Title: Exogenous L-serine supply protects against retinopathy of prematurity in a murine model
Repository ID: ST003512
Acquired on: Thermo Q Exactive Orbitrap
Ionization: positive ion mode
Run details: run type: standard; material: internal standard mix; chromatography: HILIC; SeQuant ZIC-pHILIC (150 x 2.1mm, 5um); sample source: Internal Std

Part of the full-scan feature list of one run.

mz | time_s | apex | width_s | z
116.0344 | 697 | 6.0e3 | 9 | -
267.1081 | 699 | 8.6e3 | 369 | -
96.0115 | 699 | 7.1e3 | 91 | -
97.0400 | 699 | 6.8e3 | 73 | -
120.0476 | 702 | 5.4e4 | 210 | -
99.0921 | 702 | 4.5e4 | 24 | -
162.0757 | 702 | 8.6e3 | 27 | -
145.0970 | 702 | 7.0e3 | 13 | -
257.9545 | 703 | 9.0e3 | 46 | -
81.0704 | 703 | 7.5e3 | 86 | -
322.8468 | 703 | 7.2e3 | 17 | -
189.1593 | 703 | 6.7e3 | 27 | -
105.9537 | 704 | 4.2e4 | 78 | -
106.1028 | 704 | 1.4e4 | 18 | -
428.0360 | 704 | 1.3e4 | 17 | -
178.9923 | 704 | 6.4e3 | 24 | -
111.0807 | 706 | 5.9e3 | 20 | -
183.0982 | 707 | 4.3e4 | 53 | -
89.1078 | 707 | 3.2e4 | 94 | -
122.0964 | 707 | 2.3e4 | 368 | -
288.2751 | 707 | 9.9e3 | 35 | -
134.1174 | 707 | 8.9e3 | 92 | -
160.1077 | 707 | 7.7e3 | 75 | -
94.0656 | 707 | 7.0e3 | 68 | -
136.0868 | 707 | 6.9e3 | 72 | -
241.0310 | 707 | 6.7e3 | 34 | -
114.1115 | 707 | 6.6e3 | 29 | -
200.0079 | 707 | 6.1e3 | 21 | -
286.1130 | 707 | 6.1e3 | 11 | -
169.1332 | 707 | 5.9e3 | 28 | -
160.1805 | 708 | 1.3e4 | 79 | -
194.1020 | 708 | 8.9e3 | 29 | -
251.0314 | 708 | 8.2e3 | 32 | -
250.0857 | 708 | 7.4e3 | 32 | -
286.0411 | 708 | 6.7e3 | 32 | -
253.9454 | 708 | 6.4e3 | 25 | -
196.9539 | 708 | 6.4e3 | 35 | -
161.0957 | 708 | 6.3e3 | 86 | -
140.9589 | 710 | 1.0e4 | 41 | -
96.9577 | 710 | 1.0e4 | 27 | -
274.9310 | 710 | 8.1e3 | 79 | -
137.9837 | 710 | 6.8e3 | 29 | -
231.0654 | 710 | 6.6e3 | 50 | -
154.0971 | 710 | 6.6e3 | 46 | -
400.8868 | 710 | 6.3e3 | 25 | -
352.9085 | 711 | 6.5e3 | 32 | -
299.2575 | 711 | 6.5e3 | 14 | -
245.0236 | 713 | 3.6e4 | 140 | -
141.0508 | 713 | 2.4e4 | 27 | -
146.9485 | 713 | 1.1e4 | 67 | -
212.0943 | 713 | 8.0e3 | 130 | -
226.0911 | 713 | 7.5e3 | 57 | -
294.8765 | 713 | 7.2e3 | 24 | -
162.9287 | 713 | 7.1e3 | 32 | -
284.3304 | 713 | 6.3e3 | 40 | -
100.0247 | 713 | 6.3e3 | 36 | -
88.0220 | 713 | 6.2e3 | 57 | -
382.8762 | 713 | 6.1e3 | 22 | -
265.0339 | 713 | 5.9e3 | 32 | -
78.3378 | 713 | 5.9e3 | 59 | -
200.1833 | 714 | 7.4e3 | 65 | -
105.1025 | 715 | 9.2e3 | 76 | -
146.1173 | 715 | 6.4e3 | 17 | -
276.1183 | 717 | 2.4e4 | 14 | -
205.0814 | 717 | 1.2e4 | 15 | -
172.1692 | 717 | 1.1e4 | 33 | -
103.0869 | 717 | 7.2e3 | 108 | -
120.0809 | 717 | 5.9e3 | 12 | -
78.9563 | 718 | 1.2e4 | 34 | -
152.0914 | 718 | 5.9e3 | 53 | -
214.0615 | 720 | 1.6e4 | 11 | -
160.9011 | 720 | 6.3e3 | 32 | -
122.0079 | 720 | 6.0e3 | 24 | -
93.0592 | 721 | 4.8e4 | 10 | -
138.0258 | 721 | 4.2e4 | 8 | -
175.1186 | 721 | 2.8e4 | 97 | -
93.0655 | 721 | 1.1e4 | 10 | -
92.0557 | 721 | 9.7e3 | 8 | -
213.0275 | 721 | 8.2e3 | 10 | -
96.0666 | 721 | 6.7e3 | 6 | -
177.0876 | 722 | 3.0e4 | 50 | -
168.0763 | 722 | 1.1e4 | 68 | -
198.0841 | 722 | 1.0e4 | 13 | -
172.0390 | 722 | 9.7e3 | 11 | -
123.1169 | 722 | 7.6e3 | 19 | -
164.9951 | 722 | 6.5e3 | 26 | -
253.1468 | 724 | 1.0e4 | 85 | -
150.1022 | 724 | 8.8e3 | 7 | -
122.1060 | 724 | 7.4e3 | 8 | -
144.9509 | 725 | 2.5e4 | 31 | -
167.0367 | 725 | 6.0e3 | 18 | -
126.0743 | 725 | 6.0e3 | 26 | -
138.0579 | 726 | 4.2e4 | 208 | -
202.1908 | 726 | 1.2e4 | 125 | -
133.0736 | 726 | 1.2e4 | 8 | -
275.9272 | 726 | 7.0e3 | 28 | -
124.1121 | 726 | 6.2e3 | 42 | -
163.0750 | 726 | 6.1e3 | 51 | -
132.0947 | 728 | 3.1e4 | 116 | -
146.1649 | 728 | 1.3e4 | 104 | -
151.0475 | 728 | 1.1e4 | 8 | -
387.0867 | 728 | 1.1e4 | 11 | -
191.0398 | 728 | 1.1e4 | 13 | -
283.0182 | 728 | 9.7e3 | 14 | -
158.1648 | 728 | 9.4e3 | 102 | -
152.0315 | 728 | 8.8e3 | 8 | -
112.0395 | 728 | 7.9e3 | 135 | -
74.1085 | 728 | 7.8e3 | 25 | -
200.0078 | 728 | 6.1e3 | 11 | -
155.0423 | 729 | 2.5e4 | 13 | -
185.0318 | 729 | 1.4e4 | 10 | -
153.0907 | 729 | 6.2e3 | 31 | -
101.0713 | 731 | 3.5e4 | 17 | -
325.1121 | 731 | 2.1e4 | 11 | -
145.0493 | 731 | 1.8e4 | 11 | -
140.9855 | 731 | 1.1e4 | 11 | -
171.0760 | 731 | 6.8e3 | 21 | -
89.0350 | 731 | 6.1e3 | 37 | -
142.0861 | 731 | 6.0e3 | 32 | -
83.0497 | 731 | 6.0e3 | 24 | -
85.0289 | 732 | 3.7e4 | 11 | -
127.0389 | 732 | 3.2e4 | 11 | -
97.0288 | 732 | 2.8e4 | 11 | -
180.0862 | 732 | 1.3e4 | 11 | -
87.0558 | 732 | 1.2e4 | 22 | -
148.0731 | 732 | 1.0e4 | 10 | -
289.0911 | 732 | 8.3e3 | 6 | -
100.0509 | 732 | 7.8e3 | 110 | -
388.1803 | 734 | 2.1e4 | 10 | -
485.0633 | 734 | 1.0e4 | 8 | -
89.0714 | 734 | 6.7e3 | 95 | -
252.9965 | 734 | 5.9e3 | 38 | -
105.9536 | 735 | 4.1e4 | 138 | -
298.9019 | 735 | 1.3e4 | 17 | -
143.0813 | 735 | 8.9e3 | 29 | -
180.9035 | 735 | 8.1e3 | 20 | -
88.1126 | 736 | 2.0e4 | 303 | -
164.9296 | 736 | 1.7e4 | 20 | -
372.1497 | 736 | 1.6e4 | 17 | -
236.8986 | 736 | 1.3e4 | 18 | -
235.0917 | 736 | 9.1e3 | 11 | -
204.0432 | 736 | 8.4e3 | 51 | -
340.8834 | 736 | 7.6e3 | 10 | -
89.0553 | 736 | 7.2e3 | 22 | -
204.0137 | 736 | 6.5e3 | 17 | -
158.9216 | 738 | 1.1e4 | 38 | -
217.9496 | 738 | 8.2e3 | 20 | -
286.1129 | 738 | 6.8e3 | 25 | -
353.9350 | 738 | 6.4e3 | 30 | -
303.1178 | 738 | 6.2e3 | 28 | -
78.3378 | 738 | 6.0e3 | 21 | -
195.0870 | 738 | 5.9e3 | 14 | -
304.1235 | 739 | 1.4e4 | 20 | -
110.0273 | 739 | 7.4e3 | 7 | -
177.9572 | 739 | 6.0e3 | 10 | -
316.8648 | 740 | 1.4e4 | 26 | -
138.0660 | 740 | 6.8e3 | 47 | -
115.0867 | 740 | 6.7e3 | 51 | -
217.1289 | 740 | 6.6e3 | 14 | -
276.9200 | 742 | 5.4e4 | 41 | -
210.0966 | 742 | 3.5e4 | 38 | -
300.8908 | 742 | 3.1e4 | 36 | -
129.0658 | 742 | 2.9e4 | 10 | -
318.9668 | 742 | 2.1e4 | 37 | -
262.9061 | 742 | 1.3e4 | 36 | -
213.1261 | 742 | 1.2e4 | 132 | -
440.8238 | 742 | 1.1e4 | 30 | -
360.8576 | 742 | 1.0e4 | 17 | -
134.0446 | 742 | 7.0e3 | 29 | -
322.8729 | 742 | 6.9e3 | 15 | -
151.0113 | 742 | 6.5e3 | 30 | -
167.0366 | 742 | 6.2e3 | 48 | -
240.9896 | 743 | 4.2e4 | 37 | -
190.1262 | 743 | 9.8e3 | 164 | -
187.1436 | 743 | 7.0e3 | 33 | -
187.1071 | 743 | 6.1e3 | 9 | -
144.9500 | 745 | 2.9e4 | 32 | -
159.0469 | 745 | 7.8e3 | 207 | -
179.9774 | 745 | 6.7e3 | 28 | -
202.0006 | 745 | 6.4e3 | 33 | -
218.9836 | 746 | 2.9e4 | 40 | -
88.0605 | 746 | 7.9e3 | 6 | -
222.9792 | 748 | 3.5e4 | 51 | -
156.1125 | 748 | 1.0e4 | 15 | -
826.1067 | 748 | 6.0e3 | 7 | -
165.1268 | 749 | 3.6e4 | 9 | -
187.0693 | 749 | 9.3e3 | 43 | -
230.1393 | 749 | 6.9e3 | 48 | -
106.0528 | 749 | 6.8e3 | 26 | -
178.9652 | 749 | 6.5e3 | 42 | -
114.1109 | 749 | 6.5e3 | 29 | -
244.0921 | 749 | 6.2e3 | 24 | -
100.0559 | 750 | 4.6e4 | 29 | 1
117.0759 | 750 | 4.5e4 | 30 | -
165.0494 | 750 | 4.3e4 | 5 | -
356.8861 | 750 | 2.3e4 | 32 | -
324.9272 | 750 | 1.3e4 | 34 | -
293.0970 | 750 | 1.0e4 | 13 | -
308.0902 | 750 | 6.3e3 | 26 | -
202.9949 | 750 | 6.1e3 | 42 | -
318.8908 | 750 | 5.9e3 | 16 | -
340.9301 | 752 | 4.9e4 | 34 | -
380.9226 | 752 | 1.8e4 | 38 | -
203.0060 | 752 | 1.5e4 | 40 | -
275.9337 | 752 | 1.2e4 | 32 | -
456.8267 | 752 | 1.0e4 | 20 | -
357.9564 | 752 | 9.0e3 | 12 | -
120.0948 | 752 | 8.9e3 | 30 | -
158.9501 | 752 | 8.4e3 | 18 | -
113.0540 | 752 | 6.5e3 | 51 | -
476.8265 | 752 | 6.5e3 | 8 | -
184.0599 | 752 | 6.4e3 | 64 | -
176.0912 | 752 | 6.3e3 | 20 | -
221.7335 | 752 | 5.9e3 | 7 | -
278.9090 | 753 | 5.5e4 | 32 | -
127.0977 | 753 | 4.8e4 | 18 | -
102.0715 | 753 | 4.5e4 | 30 | -
336.8930 | 753 | 2.8e4 | 16 | -
93.0451 | 753 | 2.5e4 | 32 | -
396.8601 | 753 | 2.1e4 | 16 | -
117.0822 | 753 | 1.8e4 | 29 | -
338.8757 | 753 | 1.3e4 | 29 | -
362.9119 | 753 | 1.2e4 | 24 | -
400.8969 | 753 | 1.1e4 | 42 | -
333.9203 | 753 | 8.5e3 | 41 | -
350.1547 | 753 | 7.9e3 | 8 | -
204.0861 | 753 | 7.9e3 | 37 | -
364.9662 | 753 | 7.8e3 | 23 | -
116.0636 | 753 | 7.7e3 | 22 | -
164.0907 | 754 | 4.5e4 | 30 | -
136.1025 | 754 | 4.4e4 | 15 | -
95.0608 | 754 | 2.6e4 | 43 | -
118.0664 | 754 | 1.8e4 | 20 | -
484.1156 | 754 | 1.7e4 | 11 | -
305.0970 | 754 | 1.7e4 | 8 | -
420.8962 | 754 | 1.4e4 | 16 | -
118.1019 | 754 | 1.4e4 | 19 | -
418.8417 | 754 | 1.3e4 | 24 | -
88.0605 | 754 | 1.2e4 | 23 | -
168.0288 | 754 | 9.4e3 | 43 | -
396.8311 | 754 | 8.5e3 | 26 | -
201.9968 | 754 | 8.1e3 | 45 | -
320.9558 | 754 | 7.8e3 | 22 | -
340.9011 | 754 | 6.7e3 | 15 | -
94.0654 | 754 | 6.5e3 | 71 | -
136.0868 | 754 | 6.4e3 | 29 | -
358.8749 | 756 | 1.3e4 | 23 | -
157.0735 | 756 | 1.2e4 | 29 | -
394.8711 | 756 | 1.2e4 | 36 | -
87.0527 | 756 | 1.1e4 | 29 | -
97.0400 | 756 | 8.1e3 | 218 | -
143.0812 | 756 | 6.3e3 | 9 | -
536.7928 | 756 | 6.0e3 | 5 | -
480.8629 | 756 | 6.0e3 | 16 | -
170.1534 | 756 | 5.9e3 | 30 | -
173.0804 | 756 | 5.9e3 | 13 | -
458.8998 | 756 | 5.9e3 | 13 | -
380.8571 | 757 | 2.2e4 | 29 | -
108.0558 | 757 | 8.7e3 | 43 | -
240.9241 | 757 | 8.1e3 | 26 | -
84.4299 | 757 | 7.5e3 | 96 | -
182.9868 | 757 | 7.4e3 | 37 | -
317.8933 | 757 | 6.9e3 | 26 | -
176.1025 | 758 | 5.6e4 | 14 | -
125.0821 | 758 | 1.4e4 | 138 | -
156.0419 | 758 | 1.1e4 | 11 | -
146.1172 | 758 | 9.2e3 | 21 | -
118.1027 | 760 | 1.6e4 | 26 | -
156.1113 | 760 | 1.2e4 | 19 | -
165.1255 | 761 | 4.1e4 | 19 | -
118.0566 | 761 | 9.5e3 | 11 | -
294.8829 | 761 | 7.2e3 | 26 | -
177.9571 | 761 | 6.7e3 | 16 | -
278.1240 | 762 | 5.1e4 | 14 | 1
109.0539 | 762 | 4.4e4 | 11 | -
170.0643 | 762 | 1.6e4 | 172 | -
163.0611 | 762 | 1.6e4 | 12 | -
167.0918 | 762 | 1.4e4 | 32 | -
88.0398 | 762 | 1.2e4 | 16 | -
112.0614 | 762 | 9.1e3 | 9 | -
364.0641 | 764 | 1.6e4 | 15 | -
154.0972 | 764 | 6.4e3 | 98 | -
418.9073 | 766 | 8.6e3 | 44 | -
303.1179 | 766 | 8.4e3 | 29 | -
78.3378 | 766 | 7.6e3 | 27 | -
154.0999 | 768 | 2.0e4 | 8 | -
247.1659 | 768 | 6.3e3 | 18 | -
278.9744 | 769 | 5.0e4 | 52 | -
75.0559 | 769 | 8.0e3 | 158 | -
187.1436 | 769 | 6.0e3 | 33 | -
118.0613 | 771 | 3.0e4 | 10 | -
318.8919 | 771 | 1.6e4 | 25 | -
255.9376 | 771 | 1.2e4 | 51 | -
140.0105 | 771 | 7.5e3 | 64 | -
163.0750 | 771 | 6.6e3 | 30 | -
114.1115 | 771 | 6.0e3 | 29 | -
212.1640 | 771 | 6.0e3 | 10 | -
261.0363 | 772 | 2.1e4 | 12 | -
173.0805 | 772 | 6.7e3 | 8 | -
260.9639 | 774 | 5.7e4 | 19 | -
248.0210 | 774 | 3.5e4 | 14 | -
154.0562 | 774 | 2.3e4 | 11 | -
177.9606 | 774 | 2.2e4 | 51 | -
193.9876 | 774 | 2.2e4 | 18 | -
220.9153 | 774 | 1.5e4 | 15 | -
269.0234 | 774 | 1.2e4 | 16 | -
261.9634 | 774 | 6.9e3 | 10 | -
153.9568 | 774 | 6.5e3 | 12 | -
248.9640 | 774 | 6.1e3 | 11 | -
133.0276 | 775 | 3.3e4 | 14 | -
252.9764 | 775 | 2.0e4 | 14 | -
338.9411 | 775 | 1.7e4 | 16 | -
138.0547 | 775 | 1.1e4 | 78 | -
217.9875 | 775 | 7.9e3 | 12 | -
285.0003 | 775 | 7.3e3 | 15 | -
363.0145 | 775 | 7.1e3 | 10 | -
111.0806 | 775 | 6.5e3 | 89 | -
357.9566 | 775 | 6.2e3 | 11 | -
74.0719 | 776 | 2.2e4 | 149 | -
267.0343 | 776 | 1.9e4 | 42 | -
314.9047 | 776 | 1.0e4 | 16 | -
292.9412 | 776 | 1.0e4 | 12 | -
116.0109 | 776 | 1.0e4 | 14 | -
251.0405 | 776 | 8.7e3 | 14 | -
265.0028 | 776 | 6.5e3 | 27 | -
248.0413 | 776 | 6.4e3 | 7 | -
145.0137 | 778 | 2.7e4 | 37 | -
158.9122 | 778 | 2.0e4 | 20 | -
300.9564 | 778 | 1.7e4 | 52 | -
178.9578 | 778 | 1.5e4 | 49 | -
271.0265 | 778 | 1.3e4 | 12 | -
303.0108 | 778 | 1.1e4 | 24 | -
256.9348 | 778 | 8.9e3 | 52 | -
81.0704 | 778 | 8.3e3 | 96 | -
139.9877 | 778 | 7.6e3 | 27 | -
177.0573 | 778 | 6.4e3 | 52 | -
165.0594 | 778 | 6.1e3 | 195 | -
332.9152 | 779 | 1.2e4 | 27 | -
304.2475 | 779 | 7.0e3 | 22 | -
388.3410 | 779 | 6.3e3 | 18 | -
349.8914 | 779 | 5.9e3 | 11 | -
236.9276 | 780 | 4.7e4 | 20 | -
137.9830 | 780 | 3.6e4 | 15 | -
278.8611 | 780 | 1.7e4 | 18 | -
218.9741 | 780 | 1.5e4 | 19 | -
224.9875 | 780 | 9.1e3 | 30 | -
78.9848 | 780 | 8.5e3 | 170 | -
159.1126 | 780 | 6.9e3 | 11 | -
144.9509 | 782 | 2.3e4 | 12 | -
276.1070 | 782 | 6.6e3 | 86 | -
262.8872 | 783 | 2.6e4 | 18 | -
356.9515 | 783 | 1.1e4 | 41 | -
110.0602 | 783 | 6.7e3 | 135 | -
340.0803 | 783 | 6.5e3 | 9 | -
206.1018 | 783 | 6.1e3 | 26 | -
347.1440 | 784 | 1.0e4 | 71 | -
260.0006 | 784 | 9.0e3 | 16 | -
261.9749 | 784 | 8.9e3 | 8 | -
100.0396 | 784 | 8.9e3 | 12 | -
98.0604 | 784 | 7.6e3 | 130 | -
89.0350 | 784 | 6.6e3 | 26 | -
161.0957 | 784 | 6.2e3 | 77 | -
283.9569 | 786 | 2.6e4 | 8 | -
164.9202 | 786 | 1.3e4 | 23 | -
244.1901 | 786 | 7.1e3 | 85 | -
330.0761 | 787 | 8.6e3 | 12 | -
324.0055 | 787 | 8.4e3 | 12 | -
167.0252 | 787 | 8.0e3 | 77 | -
136.0755 | 787 | 7.0e3 | 25 | -
141.0656 | 787 | 6.2e3 | 78 | -
112.0758 | 787 | 6.2e3 | 59 | -
292.1202 | 788 | 8.4e3 | 171 | -
142.0566 | 788 | 6.2e3 | 10 | -
173.0805 | 788 | 6.0e3 | 40 | -
343.0114 | 790 | 3.3e4 | 12 | -
113.0711 | 790 | 2.3e4 | 15 | -
299.9692 | 790 | 2.1e4 | 18 | -
297.9802 | 790 | 1.7e4 | 16 | -
179.9818 | 790 | 1.6e4 | 22 | -
120.0819 | 790 | 1.5e4 | 8 | -
128.0817 | 790 | 1.3e4 | 16 | -
266.1227 | 790 | 9.1e3 | 14 | -
381.9182 | 790 | 8.8e3 | 16 | -
444.9599 | 790 | 8.5e3 | 12 | -
115.0867 | 790 | 8.3e3 | 74 | -
355.0180 | 790 | 8.2e3 | 8 | -
75.0762 | 790 | 7.8e3 | 15 | -
299.9310 | 790 | 7.1e3 | 18 | -
138.0911 | 790 | 6.6e3 | 80 | -
241.9849 | 791 | 4.9e4 | 20 | -
244.0394 | 791 | 4.2e4 | 16 | -
283.0447 | 791 | 3.7e4 | 12 | -
321.9511 | 791 | 3.2e4 | 18 | -
185.9898 | 791 | 3.0e4 | 21 | -
305.0265 | 791 | 2.1e4 | 14 | -
69.0341 | 791 | 1.9e4 | 18 | -
165.0489 | 791 | 1.6e4 | 35 | -
322.0165 | 791 | 1.2e4 | 15 | -
308.0902 | 791 | 9.7e3 | 30 | -
266.0212 | 791 | 9.5e3 | 21 | -
